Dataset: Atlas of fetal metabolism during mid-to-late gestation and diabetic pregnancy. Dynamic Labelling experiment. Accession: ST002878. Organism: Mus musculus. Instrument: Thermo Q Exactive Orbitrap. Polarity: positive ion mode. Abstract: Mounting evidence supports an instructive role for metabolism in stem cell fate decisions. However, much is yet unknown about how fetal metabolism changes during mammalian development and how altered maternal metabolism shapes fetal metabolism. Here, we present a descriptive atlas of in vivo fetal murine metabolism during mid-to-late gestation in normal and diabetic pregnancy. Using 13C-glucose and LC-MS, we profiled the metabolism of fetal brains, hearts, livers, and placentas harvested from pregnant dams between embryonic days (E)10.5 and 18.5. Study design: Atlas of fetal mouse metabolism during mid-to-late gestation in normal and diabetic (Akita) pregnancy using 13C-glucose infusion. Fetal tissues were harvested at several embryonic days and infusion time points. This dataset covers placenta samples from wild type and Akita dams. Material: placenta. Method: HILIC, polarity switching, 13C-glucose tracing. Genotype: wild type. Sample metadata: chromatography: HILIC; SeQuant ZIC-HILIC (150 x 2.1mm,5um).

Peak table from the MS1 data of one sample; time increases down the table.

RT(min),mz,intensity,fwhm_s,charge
13.52,74.0235,3.6e3,20,-
13.52,170.0809,3.5e3,30,-
13.57,157.1081,3.3e4,17,-
13.57,179.0897,2.7e4,20,-
13.57,70.0650,1.9e4,20,-
13.57,259.0747,1.5e4,20,-
13.57,114.1026,1.4e4,30,-
13.57,241.0639,1.4e4,20,-
13.57,213.0742,1.4e4,20,-
13.57,235.0562,1.0e4,20,-
13.57,290.8832,9.5e3,113,-
13.57,180.0738,8.5e3,17,-
13.57,365.0381,6.7e3,13,-
13.57,357.9881,6.4e3,136,-
13.57,184.8885,5.3e3,306,-
13.57,131.1290,4.9e3,17,-
13.57,204.9221,4.4e3,37,-
13.57,225.1228,4.1e3,37,-
13.57,206.0666,4.0e3,26,-
13.57,200.1278,3.8e3,43,-
13.57,376.0166,3.7e3,56,-
13.57,212.1641,3.6e3,30,-
13.63,175.1249,4.8e4,23,-
13.63,274.9095,3.5e4,163,-
13.63,112.1163,1.1e4,46,-
13.63,175.1339,9.5e3,17,-
13.63,184.9194,6.7e3,60,-
13.63,234.0702,4.8e3,43,-
13.63,160.9012,4.8e3,100,-
13.63,110.0966,4.0e3,30,-
13.74,104.1026,6.2e4,23,-
13.74,283.1742,5.9e3,332,-
13.74,79.0205,5.3e3,30,-
13.74,93.0702,4.3e3,103,-
13.74,207.9715,4.0e3,26,-
13.74,382.8754,3.9e3,100,-
13.80,104.1127,2.7e4,30,-
13.80,130.9576,4.0e3,30,-
13.80,72.0449,4.0e3,77,-
13.80,332.1843,3.6e3,100,-
13.80,113.1180,3.5e3,33,-
13.85,104.1194,2.2e4,13,-
13.85,104.0970,1.9e4,20,-
13.85,104.1005,1.4e4,23,-
13.85,104.1139,1.2e4,30,-
13.85,317.9960,7.7e3,177,-
13.85,304.8985,6.5e3,230,-
13.85,380.8729,6.2e3,123,-
13.85,104.0222,5.3e3,23,-
13.85,124.9375,4.7e3,90,-
13.85,79.0229,4.6e3,30,-
13.85,166.0860,4.6e3,150,-
13.85,209.1535,4.1e3,60,-
13.85,113.1184,3.6e3,23,-
13.91,105.1042,6.3e4,27,1
13.91,340.8810,1.6e4,123,-
13.91,244.9319,7.8e3,233,-
13.91,332.8676,6.3e3,100,-
13.91,318.8991,4.6e3,23,-
13.91,476.8500,4.0e3,230,-
13.91,110.1047,3.8e3,93,-
13.91,371.0224,3.6e3,33,-
13.91,406.2208,3.3e3,40,-
13.96,226.9038,1.9e4,130,-
13.96,104.0951,1.9e4,23,-
13.96,151.6252,1.2e4,17,-
13.96,266.9139,8.2e3,177,-
13.96,376.8902,4.2e3,273,-
13.96,126.0543,4.2e3,30,-
13.96,446.8445,4.1e3,53,-
13.96,182.0842,3.9e3,37,-
13.96,466.8275,3.7e3,23,-
13.96,300.2010,3.6e3,23,-
13.96,130.1226,3.4e3,27,-
14.01,112.1082,1.1e4,89,-
14.01,460.8213,5.9e3,555,-
14.01,402.0143,5.1e3,134,-
14.01,114.1188,4.6e3,133,-
14.01,264.8885,4.4e3,163,-
14.01,292.0346,3.9e3,50,-
14.01,399.1432,3.4e3,137,-
14.01,398.8730,2.7e3,23,-
14.07,116.1070,8.9e3,40,-
14.07,292.8753,5.0e3,67,-
14.07,502.8032,4.6e3,93,-
14.07,171.1086,4.0e3,37,-
14.07,96.0892,3.5e3,77,-
14.07,78.0135,3.1e3,23,-
14.13,445.1183,3.5e3,57,-
14.19,218.9358,3.5e3,50,-
14.24,230.9159,5.2e3,157,-
14.24,186.2214,3.5e3,63,-
14.24,214.9835,3.1e3,17,-
14.24,422.8374,2.8e3,24,-
14.30,224.8806,3.4e3,130,-
14.30,120.0556,3.4e3,17,-
14.30,179.1062,3.2e3,27,-
14.30,133.0970,3.2e3,107,-
14.30,130.0320,2.8e3,23,-
14.35,112.1082,8.6e3,77,-
14.35,392.2860,2.9e3,57,-
14.41,247.1778,4.9e3,27,-
14.41,213.1841,4.0e3,97,-
14.41,204.9222,3.9e3,30,-
14.41,172.1692,3.4e3,70,-
14.41,223.1685,3.1e3,114,-
14.41,215.0157,2.6e3,37,-
14.46,404.1738,2.7e4,34,1
14.46,189.1273,1.5e4,27,-
14.46,212.0807,1.4e4,44,-
14.46,112.1089,7.9e3,30,-
14.46,123.5943,5.9e3,20,-
14.46,194.0779,5.2e3,67,-
14.46,268.1623,4.4e3,20,-
14.46,140.1068,4.3e3,315,-
14.46,290.1702,3.4e3,14,-
14.46,105.0701,2.6e3,37,-
14.52,144.1129,6.1e4,24,1
14.52,190.1314,3.5e4,24,-
14.52,211.1163,2.0e4,24,-
14.52,172.1077,1.5e4,24,-
14.52,233.0976,8.8e3,17,-
14.52,126.1025,7.0e3,44,-
14.52,153.0656,3.5e3,27,-
14.52,183.1378,3.4e3,54,-
14.52,188.1282,3.3e3,83,-
14.52,199.1435,3.2e3,163,-
14.52,149.0958,2.9e3,77,-
14.52,229.1539,2.9e3,23,-
14.52,162.0759,2.5e3,27,-
14.58,251.1594,2.9e4,30,-
14.58,400.2216,2.0e4,27,-
14.58,140.9588,5.0e3,194,-
14.58,280.2627,3.7e3,104,-
14.58,141.1020,3.1e3,120,-
14.58,113.1186,2.5e3,33,-
14.63,257.1795,6.3e3,20,-
14.63,213.1229,5.0e3,223,-
14.63,278.9022,4.2e3,160,-
14.63,233.1490,3.7e3,13,-
14.63,197.1168,3.6e3,177,-
14.63,369.0220,3.5e3,90,-
14.63,200.1279,3.4e3,44,-
14.63,283.2818,2.6e3,67,-
14.63,201.1228,2.5e3,20,-
14.69,202.9333,5.0e3,183,-
14.69,132.1018,4.1e3,124,-
14.69,137.0707,2.7e3,37,-
14.69,78.9561,2.5e3,43,-
14.74,265.1108,1.0e4,43,-
14.74,122.0713,7.0e3,50,-
14.74,227.2001,3.6e3,93,-
14.74,199.0959,3.4e3,47,-
14.74,81.0452,3.1e3,44,-
14.74,240.9178,3.0e3,53,-
14.74,141.0656,2.9e3,20,-
14.85,300.8840,3.2e3,77,-
14.85,156.9804,2.6e3,44,-
14.85,138.0911,2.6e3,57,-
14.91,252.1625,1.9e4,27,2
14.91,192.1226,3.8e3,30,-
14.91,344.2268,3.6e3,262,-
14.91,376.0166,3.3e3,27,-
14.91,133.0857,3.3e3,23,-
14.91,213.1113,2.9e3,36,-
14.91,115.0867,2.9e3,57,-
14.91,250.9992,2.6e3,20,-
14.97,112.1160,7.3e3,110,-
14.97,344.8896,3.1e3,33,-
14.97,202.1069,2.8e3,20,-
15.02,95.0607,5.9e4,13,-
15.02,163.1155,4.1e3,153,-
15.02,376.8996,3.7e3,50,-
15.02,120.0556,3.6e3,83,-
15.02,480.8211,2.9e3,16,-
15.02,88.0219,2.7e3,20,-
15.08,164.1279,6.3e3,27,-
15.08,382.8444,3.2e3,77,-
15.19,112.1083,6.8e3,43,-
15.19,85.0652,2.5e3,23,-
15.24,228.0059,3.7e3,146,-
15.30,212.1172,3.7e3,50,-
15.30,286.2733,2.8e3,20,-
15.35,234.0889,4.9e3,127,-
15.35,466.8270,4.1e3,153,-
15.41,124.0869,2.4e3,27,-
15.46,191.1637,3.0e3,90,-
15.52,212.0742,5.0e3,87,-
15.52,194.1366,3.7e3,37,-
15.52,300.2008,3.0e3,30,-
15.52,152.0703,2.8e3,37,-
15.52,188.0915,2.6e3,80,-
15.57,445.1181,3.0e3,43,-
15.57,294.2054,2.9e3,30,-
15.57,138.0660,2.7e3,87,-
15.63,316.1873,6.0e3,308,-
15.63,126.0541,3.3e3,156,-
15.68,87.0444,3.3e3,157,-
15.68,240.1701,3.0e3,57,-
15.68,216.0946,2.2e3,27,-
15.74,422.8633,1.0e4,545,-
15.74,214.9835,3.3e3,137,-
15.74,388.2526,3.1e3,83,-
15.74,277.9568,3.0e3,27,-
15.80,112.1080,7.3e3,33,-
15.80,155.0813,3.1e3,43,-
15.80,137.0707,2.7e3,23,-
15.80,224.1271,2.6e3,27,-
15.85,81.0452,2.8e3,44,-
15.91,112.0758,6.5e3,77,-
15.91,172.1692,2.9e3,23,-
15.91,406.2210,2.5e3,50,-
15.97,177.1019,2.2e4,70,-
15.97,200.1839,3.0e3,50,-
15.97,93.0702,3.0e3,43,-
15.97,294.0554,2.7e3,30,-
15.97,332.8676,2.4e3,34,-
15.97,266.9658,2.3e3,20,-
15.97,300.9091,2.2e3,23,-
16.02,376.8993,4.1e3,27,-
16.02,153.0656,3.5e3,27,-
16.02,439.8394,3.2e3,143,-
16.08,112.1162,6.7e3,123,-
16.08,110.1047,3.2e3,54,-
16.08,292.8752,2.7e3,34,-
16.08,118.0885,2.3e3,30,-
16.13,212.0779,8.8e3,100,-
16.13,227.2003,3.6e3,142,-
16.13,388.1886,3.5e3,40,-
16.13,199.0959,3.0e3,47,-
16.13,151.0751,3.0e3,117,-
16.13,250.9995,2.7e3,23,-
16.13,145.0969,2.1e3,37,-
16.19,322.8783,4.7e3,348,-
16.19,208.9339,3.6e3,170,-
16.19,171.1201,3.0e3,60,-
16.19,201.1229,2.7e3,43,-
16.24,280.2627,3.3e3,40,-
16.24,392.2861,3.0e3,63,-
16.24,434.3330,2.5e3,80,-
16.30,238.1793,4.2e3,381,-
16.30,105.0700,2.9e3,67,-
16.35,244.9447,3.0e3,30,-
16.35,160.9011,2.8e3,47,-
16.35,224.8804,2.5e3,23,-
16.41,332.1843,3.5e3,123,-
16.41,422.8374,3.3e3,87,-
16.47,344.8867,3.7e3,43,-
16.47,292.0347,3.4e3,63,-
16.47,188.1282,3.4e3,96,-
16.47,151.0864,3.0e3,33,-
16.47,203.0523,2.8e3,27,-
16.47,88.0219,2.8e3,27,-
16.52,95.0607,6.1e4,34,-
16.52,212.0751,5.4e3,40,-
16.52,132.1018,3.2e3,129,-
16.52,103.0868,3.1e3,37,-
16.52,172.1692,3.1e3,27,-
16.52,120.0556,2.9e3,30,-
16.52,200.9383,2.8e3,20,-
16.52,299.2572,2.8e3,80,-
16.52,179.1062,2.6e3,57,-
16.52,96.0447,2.6e3,57,-
16.52,195.9824,2.6e3,33,-
16.52,369.0223,2.3e3,20,-
16.58,112.1090,5.5e3,86,-
16.58,398.8731,3.8e3,235,-
16.58,130.0320,2.8e3,57,-
16.58,255.2310,2.8e3,16,-
16.58,370.1846,2.8e3,64,-
16.63,112.1082,6.9e3,232,-
16.63,253.1790,2.8e3,23,-
16.63,149.0959,2.2e3,67,-
16.69,195.1378,3.6e3,193,-
16.69,206.9427,2.8e3,53,-
16.69,96.0892,2.8e3,30,-
16.69,108.0446,2.7e3,57,-
16.69,663.9659,2.6e3,27,-
16.74,158.0961,3.7e3,197,-
16.74,126.0549,3.5e3,23,-
16.80,220.1814,6.7e3,528,-
16.80,366.8692,3.8e3,240,-
16.80,399.1433,2.9e3,20,-
16.80,240.1701,2.9e3,33,-
16.80,149.1322,2.8e3,60,-
16.86,112.1162,6.0e3,23,-
16.86,178.0351,2.9e3,33,-
16.86,121.0271,2.5e3,27,-
16.91,156.1098,3.0e3,20,-
16.91,224.1272,2.6e3,33,-
16.97,191.1637,3.0e3,96,-
16.97,137.0707,2.9e3,40,-
16.97,167.1427,2.8e3,66,-
16.97,255.2309,2.8e3,53,-
17.02,255.0966,8.7e3,47,-
17.02,340.9147,3.0e3,76,-
17.08,95.0607,6.1e4,26,-
17.08,123.0553,2.7e4,86,-
17.08,452.8793,1.2e4,475,-
17.08,199.1436,3.0e3,66,-
17.08,200.1839,3.0e3,69,-
17.08,170.0809,2.5e3,23,-
17.13,378.8738,1.3e4,518,-
17.13,193.1582,4.0e3,183,-
17.13,313.9329,2.7e3,70,-
17.13,141.1020,2.7e3,46,-
17.19,388.2528,3.3e3,63,-
17.19,157.9882,2.8e3,20,-
17.19,203.0523,2.8e3,63,-
17.19,147.0762,2.7e3,56,-
17.19,227.1387,2.4e3,20,-
17.19,88.0219,2.3e3,30,-
17.24,163.1156,2.8e3,43,-
17.24,113.0904,2.6e3,23,-
17.30,162.0758,3.3e3,96,-
17.30,346.9806,3.0e3,63,-
17.30,556.8518,2.7e3,43,-
17.35,160.9666,2.7e3,56,-
17.40,95.0607,5.7e4,30,-
17.40,145.0186,3.2e4,120,-
17.40,244.9447,3.8e3,33,-
17.40,212.0706,3.6e3,36,-
17.40,133.1010,3.5e3,240,-
17.40,199.0000,3.3e3,73,-
17.40,353.9199,3.2e3,66,-
17.40,810.7388,2.7e3,36,-
17.46,102.0132,5.9e4,170,-
17.46,438.8397,1.2e4,499,-
17.46,209.1536,3.4e3,89,-
17.46,334.9598,2.8e3,36,-
17.51,212.1295,4.5e3,30,-
17.51,197.1168,3.4e3,30,-
17.51,231.1335,3.3e3,89,-
17.51,126.0537,2.8e3,105,-
17.51,223.0957,2.7e3,53,-
17.57,212.1174,4.5e3,73,-
17.63,138.0660,3.5e3,126,-
17.63,214.1792,3.1e3,33,-
17.63,253.1791,3.0e3,63,-
17.63,111.0919,2.8e3,17,-
17.68,234.0888,5.0e3,93,-
17.68,130.1225,3.5e3,146,-
17.68,687.9229,3.3e3,40,-
17.68,162.0703,2.5e3,23,-
17.74,102.0132,6.4e4,17,-
17.74,212.0810,1.8e4,275,-
17.74,121.9662,3.8e3,59,-
17.74,240.9427,3.7e3,113,-
17.74,235.9640,3.7e3,50,-
17.74,663.9650,3.2e3,66,-
17.74,322.9041,3.1e3,33,-
17.74,116.9620,3.1e3,80,-
17.74,186.1851,2.7e3,95,-
17.74,213.1478,2.7e3,40,-
17.74,117.9596,2.6e3,20,-
17.79,113.1092,3.4e3,59,-
17.79,312.9435,3.2e3,76,-
17.79,120.0557,3.2e3,66,-
17.79,290.9171,2.8e3,36,-
17.79,230.9162,2.5e3,20,-
17.85,112.0758,7.7e3,93,-
17.85,213.1840,3.4e3,99,-
17.85,264.1585,3.4e3,130,-
17.85,228.0059,3.0e3,40,-
17.85,193.1582,3.0e3,43,-
17.85,446.1662,3.0e3,20,-
17.85,170.0809,2.6e3,26,-
17.90,136.0214,4.1e4,83,-
17.90,212.1638,3.6e3,76,-
17.90,201.1229,3.0e3,20,-
17.96,229.1431,3.3e3,46,-
17.96,158.0962,3.3e3,92,-
17.96,155.0812,2.4e3,43,-
18.01,137.0707,4.7e4,13,-
18.07,112.1090,3.8e3,59,-
18.07,151.0864,3.1e3,20,-
18.07,379.8730,2.7e3,56,-
18.07,140.9588,2.7e3,43,-
18.07,224.1271,2.6e3,23,-
18.12,234.0887,4.6e3,26,-
18.12,161.0499,4.5e3,442,-
18.12,199.0960,3.7e3,109,-
18.12,188.1281,3.3e3,26,-
18.12,179.1062,3.0e3,29,-
18.12,225.1841,2.8e3,46,-
18.18,95.0607,5.6e4,36,-
18.18,76.0398,6.0e3,695,-
18.18,112.1162,5.0e3,118,-
18.18,250.9994,2.6e3,39,-
18.23,157.1697,6.0e3,109,-
18.23,110.1047,3.0e3,72,-
18.23,165.0083,2.6e3,16,-
18.23,352.9365,2.3e3,20,-
18.29,244.9448,3.0e3,36,-
18.34,112.0756,7.4e3,13,-
18.34,164.9201,2.8e3,36,-
18.39,366.8683,4.0e3,98,-
18.39,87.0445,3.6e3,174,-
18.39,195.1379,3.4e3,43,-
18.39,290.9171,3.0e3,30,-
